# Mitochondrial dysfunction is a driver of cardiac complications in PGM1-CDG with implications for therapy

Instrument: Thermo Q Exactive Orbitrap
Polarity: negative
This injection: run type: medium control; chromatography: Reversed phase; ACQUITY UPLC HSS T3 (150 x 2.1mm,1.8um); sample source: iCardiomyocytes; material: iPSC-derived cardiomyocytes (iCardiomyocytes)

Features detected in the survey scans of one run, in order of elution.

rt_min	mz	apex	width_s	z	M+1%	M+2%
24.08	452.214	2.4e6	14	1	19	-
24.08	485.323	9.4e5	11	1	34	-
24.08	406.146	4.9e5	13	-	-	-
24.08	223.153	4.4e5	17	-	-	-
24.09	253.192	3.2e6	13	1	15	-
24.09	342.064	2.4e6	13	1	10	-
24.09	114.092	1.1e6	27	-	-	-
24.09	254.176	6.5e5	22	-	-	-
24.09	272.150	6.2e5	21	-	-	-
24.09	169.012	4.8e5	64	-	-	-
24.09	225.113	4.4e5	27	-	-	-
24.10	255.072	7.4e5	48	-	-	-
24.10	525.428	4.1e5	8	-	-	-
24.10	208.134	3.0e6	15	-	-	-
24.11	242.133	1.5e6	13	-	-	-
24.11	366.262	1.2e6	12	-	-	-
24.12	208.098	8.6e5	20	-	-	-
24.13	251.132	1.2e6	13	-	-	-
24.13	242.146	1.1e6	7	-	-	-
24.13	242.149	4.4e5	13	-	-	-
24.14	443.385	4.4e5	10	-	-	-
24.14	185.043	4.3e5	60	-	-	-
24.14	315.228	4.0e5	18	-	-	-
24.15	223.095	9.5e5	11	-	-	-
24.15	494.334	7.0e5	11	-	-	-
24.15	209.138	4.3e5	14	-	-	-
24.16	294.170	4.0e6	11	1	16	-
24.16	223.145	3.4e6	10	1	12	-
24.16	209.067	2.8e6	51	-	-	-
24.16	223.083	5.6e5	52	-	-	-
24.16	513.355	4.8e5	9	-	-	-
24.16	354.191	4.7e5	17	-	-	-
24.16	98.061	4.4e5	24	-	-	-
24.16	269.195	3.9e5	13	-	-	-
24.17	328.212	2.3e6	13	1	20	-
24.17	241.156	7.7e5	14	-	-	-
24.18	274.202	3.5e6	12	1	17	-
24.18	270.207	1.4e6	10	-	-	-
24.19	268.191	2.3e6	13	-	-	-
24.19	270.087	1.6e6	56	-	-	-
